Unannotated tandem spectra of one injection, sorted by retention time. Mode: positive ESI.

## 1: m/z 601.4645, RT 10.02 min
#Peak m/z,int
123.1151,0.061
139.1466,0.060
150.1298,0.062
165.0916,0.058
189.1276,0.058
207.1026,0.065
216.1241,0.058
227.1230,0.060
245.2260,0.067
260.1665,0.139
283.2733,0.061
313.3288,0.067
327.9286,0.059
376.1862,0.070
420.2646,0.065
440.3823,0.058
599.3330,0.061
601.4656,1.000

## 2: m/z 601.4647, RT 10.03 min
#Peak m/z,int
109.1022,0.046
133.0868,0.046
151.0982,0.044
161.0756,0.044
194.9952,0.053
197.0826,0.042
215.1257,0.048
260.0682,0.054
260.1862,0.060
295.3088,0.042
310.3098,0.044
443.2357,0.043
491.3866,0.044
496.4671,0.047
518.5295,0.041
559.3113,0.045
565.1464,0.041
601.4631,1.000

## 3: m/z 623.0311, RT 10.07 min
#Peak m/z,int
98.0973,0.236
211.0834,0.236
264.2677,0.864
265.2739,0.261
274.9371,0.300
282.3118,0.252
289.9380,0.374
393.9745,0.252
411.9759,0.271
413.9766,0.287
477.9895,0.287
539.9989,0.636
541.0154,0.252
558.0094,0.439
569.3124,0.239
621.3571,0.300
621.4603,0.245
623.0321,1.000

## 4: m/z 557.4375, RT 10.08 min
#Peak m/z,int
87.0446,0.081
90.9839,0.087
118.0619,0.081
119.0879,0.097
133.0845,0.086
134.9323,0.080
200.1445,0.070
207.1167,0.091
220.2169,0.073
262.2880,0.093
282.2769,0.078
291.0779,0.077
423.3506,0.081
457.2769,0.081
461.1320,0.077
473.2352,0.082
555.5518,0.084
557.4388,1.000

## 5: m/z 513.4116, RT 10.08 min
#Peak m/z,int
95.0868,0.083
124.0852,0.049
159.1188,0.045
183.0615,0.056
208.9143,0.042
275.9604,0.042
283.3031,0.054
284.2675,0.068
285.7542,0.045
328.8144,0.052
341.3090,0.051
345.1612,0.044
364.7842,0.053
405.2895,0.049
418.3226,0.049
426.7891,0.043
511.3886,0.044
513.4122,1.000

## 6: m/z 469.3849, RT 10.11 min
#Peak m/z,int
89.0581,0.078
93.0718,0.077
101.0726,0.072
116.0508,0.077
116.0786,0.064
149.1324,0.078
208.8593,0.066
249.0973,0.069
268.3064,0.078
312.3013,0.063
324.1553,0.067
328.3166,0.064
349.0380,0.062
353.1015,0.062
422.3034,0.064
465.3539,0.078
467.4161,0.062
469.3856,1.000

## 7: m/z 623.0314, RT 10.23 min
#Peak m/z,int
252.2703,0.237
262.2526,0.263
264.2668,0.825
290.9220,0.270
292.9202,0.317
295.1873,0.252
322.9188,0.270
336.9420,0.248
344.8179,0.248
351.9611,0.255
477.9884,0.358
478.0822,0.241
540.0027,1.000
541.0100,0.339
549.8132,0.248
558.0194,0.427
620.3748,0.387
623.0282,0.785

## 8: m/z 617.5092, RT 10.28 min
#Peak m/z,int
137.1327,0.550
205.1904,0.523
214.9859,0.495
261.1852,0.523
268.3137,0.789
328.2815,0.477
389.2366,0.468
393.2747,0.468
393.9753,1.000
396.2091,0.486
441.2921,0.569
458.0344,0.477
477.9783,0.789
501.3960,0.596
539.9996,0.486
552.9925,0.560
614.5337,0.560
615.5784,0.706

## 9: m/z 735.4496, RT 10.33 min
#Peak m/z,int
87.0430,0.123
120.9674,0.106
184.0757,1.000
199.0977,0.129
260.1613,0.104
265.2916,0.119
279.0112,0.112
279.2337,0.112
280.2544,0.127
286.1789,0.119
433.2419,0.106
533.9164,0.112
567.3387,0.110
577.5092,0.125
597.4790,0.228
617.5139,0.149
618.5106,0.248
695.4636,0.101

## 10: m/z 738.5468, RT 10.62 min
#Peak m/z,int
120.9672,0.128
140.9818,0.083
157.1283,0.083
164.0069,0.194
165.0153,0.120
186.1271,0.082
260.1809,0.073
441.2301,0.090
577.5189,0.082
592.5208,0.076
597.4830,0.104
599.5088,0.138
600.4835,0.083
697.4927,0.106
698.4894,0.096
735.4460,0.091
736.4724,0.138
738.5462,1.000

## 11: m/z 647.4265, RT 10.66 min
#Peak m/z,int
97.1018,0.103
109.0961,0.122
154.1261,0.115
264.2686,1.000
265.2701,0.234
265.3167,0.124
266.2792,0.093
282.2800,0.401
340.2965,0.108
473.3048,0.095
475.1836,0.095
501.6809,0.126
514.4053,0.117
635.5399,0.110
644.5065,0.153
645.4710,0.117
645.5229,0.098
647.4258,0.155

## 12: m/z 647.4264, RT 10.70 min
#Peak m/z,int
211.2114,0.099
233.1488,0.095
243.2883,0.091
252.2777,0.096
264.2680,1.000
264.3213,0.082
265.2743,0.077
282.2766,0.221
293.1959,0.077
435.2926,0.096
457.3385,0.095
536.2986,0.140
568.2863,0.099
597.6865,0.098
610.5410,0.078
644.5491,0.081
645.4778,0.109
647.4272,0.200

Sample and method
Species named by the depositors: Homo sapiens
Acquired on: maXis
Study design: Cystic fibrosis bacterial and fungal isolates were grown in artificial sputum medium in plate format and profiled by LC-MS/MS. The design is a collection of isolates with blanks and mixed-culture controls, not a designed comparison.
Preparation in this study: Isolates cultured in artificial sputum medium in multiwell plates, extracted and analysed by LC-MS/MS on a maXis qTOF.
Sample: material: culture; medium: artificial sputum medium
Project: CF Strains ASM Media
Keywords: Cystic Fibrosis, isolates, pathogen
